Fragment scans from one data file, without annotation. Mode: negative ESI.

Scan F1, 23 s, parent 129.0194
major (>25%): [85.0296, 129.0195]

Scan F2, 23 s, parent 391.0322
minor (<5%): [85.0297, 87.0090, 129.0197, 154.9989, 191.0201, 202.0788]
moderate (5-25%): [217.0165]
major (>25%): [111.0091, 391.0336]

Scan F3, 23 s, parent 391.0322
minor (<5%): [191.0194]
moderate (5-25%): [202.0788, 217.0161]
major (>25%): [111.0088, 391.0328]

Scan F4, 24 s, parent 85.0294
major (>25%): [85.0294]

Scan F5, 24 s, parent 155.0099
major (>25%): [111.0201]

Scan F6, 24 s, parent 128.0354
major (>25%): [85.0295, 128.0355]

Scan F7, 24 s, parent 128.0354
moderate (5-25%): [85.0295]
major (>25%): [128.0355]

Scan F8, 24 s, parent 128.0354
major (>25%): [85.0295, 128.0355]

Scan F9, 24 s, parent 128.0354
moderate (5-25%): [85.0295]
major (>25%): [128.0354]

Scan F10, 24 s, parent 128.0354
major (>25%): [85.0295, 128.0355]

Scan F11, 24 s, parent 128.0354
moderate (5-25%): [85.0296]
major (>25%): [128.0356]

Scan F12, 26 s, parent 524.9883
moderate (5-25%): [111.0088]
major (>25%): [191.0197, 332.9532, 427.0102]

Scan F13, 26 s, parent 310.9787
moderate (5-25%): [130.0228]
major (>25%): [129.0194, 133.0143, 310.9788]

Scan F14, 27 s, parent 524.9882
moderate (5-25%): [111.0089]
major (>25%): [191.0198, 332.9536, 427.0104]

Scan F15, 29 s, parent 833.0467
minor (<5%): [173.0092, 391.0323]
moderate (5-25%): [111.0088, 192.0231, 202.0788, 405.0286]
major (>25%): [191.0198]

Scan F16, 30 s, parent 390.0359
minor (<5%): [217.0161]
moderate (5-25%): [202.0788, 216.0196]
major (>25%): [111.0088, 390.0361]

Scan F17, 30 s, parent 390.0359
moderate (5-25%): [202.0788, 216.0195]
major (>25%): [111.0089, 390.0366]

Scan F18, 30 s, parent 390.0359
moderate (5-25%): [216.0195]
major (>25%): [111.0088, 390.0363]

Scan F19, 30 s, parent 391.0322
moderate (5-25%): [202.0788, 217.0161]
major (>25%): [111.0089, 391.0329]

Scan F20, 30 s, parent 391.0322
moderate (5-25%): [202.0788, 217.0161]
major (>25%): [111.0089, 391.0328]

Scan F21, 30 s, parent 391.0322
moderate (5-25%): [202.0788, 217.0161]
major (>25%): [111.0089, 391.0329]

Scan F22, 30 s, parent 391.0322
moderate (5-25%): [202.0788, 217.0161]
major (>25%): [111.0089, 391.0329]

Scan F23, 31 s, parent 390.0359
major (>25%): [390.0360]

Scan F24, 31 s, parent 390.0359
moderate (5-25%): [85.0295, 202.0788, 216.0198]
major (>25%): [111.0089, 390.0365]

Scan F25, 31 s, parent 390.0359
major (>25%): [111.0088, 390.0361]

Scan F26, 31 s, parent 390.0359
minor (<5%): [217.0162]
moderate (5-25%): [202.0788, 216.0196]
major (>25%): [111.0088, 390.0361]

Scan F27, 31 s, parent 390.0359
minor (<5%): [217.0162]
moderate (5-25%): [202.0788, 216.0197]
major (>25%): [111.0089, 390.0367]

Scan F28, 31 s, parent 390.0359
moderate (5-25%): [216.0195]
major (>25%): [111.0088, 390.0363]

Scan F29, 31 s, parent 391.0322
minor (<5%): [191.0199]
moderate (5-25%): [202.0788, 217.0163]
major (>25%): [111.0089, 391.0332]

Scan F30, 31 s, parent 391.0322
minor (<5%): [191.0196]
moderate (5-25%): [202.0788, 217.0162]
major (>25%): [111.0089, 391.0330]

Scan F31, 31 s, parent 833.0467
major (>25%): [833.0474]

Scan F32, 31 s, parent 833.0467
moderate (5-25%): [111.0089, 148.9834, 202.0788, 218.9904, 230.9863, 234.9838, 344.9811]
major (>25%): [240.9706, 448.9920]

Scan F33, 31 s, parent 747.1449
major (>25%): [111.0087, 191.0196]

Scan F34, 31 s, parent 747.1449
major (>25%): [111.0088, 191.0197]

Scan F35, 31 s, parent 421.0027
major (>25%): [85.0295, 87.0088, 111.0089, 191.0198]

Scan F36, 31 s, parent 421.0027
major (>25%): [85.0296, 87.0089, 111.0090, 191.0200]

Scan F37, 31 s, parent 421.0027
major (>25%): [87.0088, 111.0089, 191.0199]

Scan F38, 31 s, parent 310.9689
moderate (5-25%): [87.0088, 202.0788, 310.9700]
major (>25%): [111.0088, 191.0198]

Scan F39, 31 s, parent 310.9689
moderate (5-25%): [87.0088, 202.0788, 310.9697]
major (>25%): [111.0089, 191.0197]

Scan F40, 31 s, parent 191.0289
moderate (5-25%): [112.0122, 191.0289]
major (>25%): [111.0088]

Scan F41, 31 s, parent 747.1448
major (>25%): [191.0197, 202.0788, 405.0261]

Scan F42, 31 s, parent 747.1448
major (>25%): [191.0197, 405.0266]

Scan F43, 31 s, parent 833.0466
moderate (5-25%): [202.0788, 344.9811]
major (>25%): [448.9920, 641.0185]

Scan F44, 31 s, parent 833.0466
major (>25%): [344.9810, 448.9919, 641.0184]

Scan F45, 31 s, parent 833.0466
major (>25%): [344.9807, 448.9917, 641.0183]

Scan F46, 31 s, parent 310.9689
major (>25%): [310.9691]

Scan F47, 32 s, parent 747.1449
major (>25%): [191.0197, 405.0265]

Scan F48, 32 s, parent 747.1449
major (>25%): [191.0197, 405.0267]

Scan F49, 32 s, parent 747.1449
major (>25%): [191.0197, 405.0261]

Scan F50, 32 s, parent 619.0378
minor (<5%): [87.0088]
moderate (5-25%): [111.0089, 202.0788]
major (>25%): [191.0197, 427.0104]

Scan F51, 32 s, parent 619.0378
minor (<5%): [202.0788, 428.0138]
moderate (5-25%): [111.0088]
major (>25%): [191.0197, 427.0104]

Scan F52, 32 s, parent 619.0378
moderate (5-25%): [111.0088, 202.0788]
major (>25%): [191.0197, 427.0104]

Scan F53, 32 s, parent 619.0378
moderate (5-25%): [111.0088]
major (>25%): [191.0197, 427.0103]

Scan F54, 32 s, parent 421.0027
moderate (5-25%): [111.0088, 192.0231, 405.0285]
major (>25%): [191.0199]

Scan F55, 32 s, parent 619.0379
minor (<5%): [173.0092]
moderate (5-25%): [111.0088, 192.0231, 405.0285]
major (>25%): [191.0199]

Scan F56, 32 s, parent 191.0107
moderate (5-25%): [87.0086]
major (>25%): [111.0088]

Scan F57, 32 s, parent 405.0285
minor (<5%): [173.0092]
moderate (5-25%): [111.0088, 192.0231, 405.0285]
major (>25%): [191.0199]

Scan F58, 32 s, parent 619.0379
minor (<5%): [322.9985]
moderate (5-25%): [111.0089, 202.0788]
major (>25%): [191.0197, 427.0103]

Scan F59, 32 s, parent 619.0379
minor (<5%): [322.9993]
moderate (5-25%): [111.0089, 202.0788]
major (>25%): [191.0198, 427.0107]

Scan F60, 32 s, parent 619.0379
moderate (5-25%): [111.0088, 202.0788]
major (>25%): [191.0197, 427.0103]
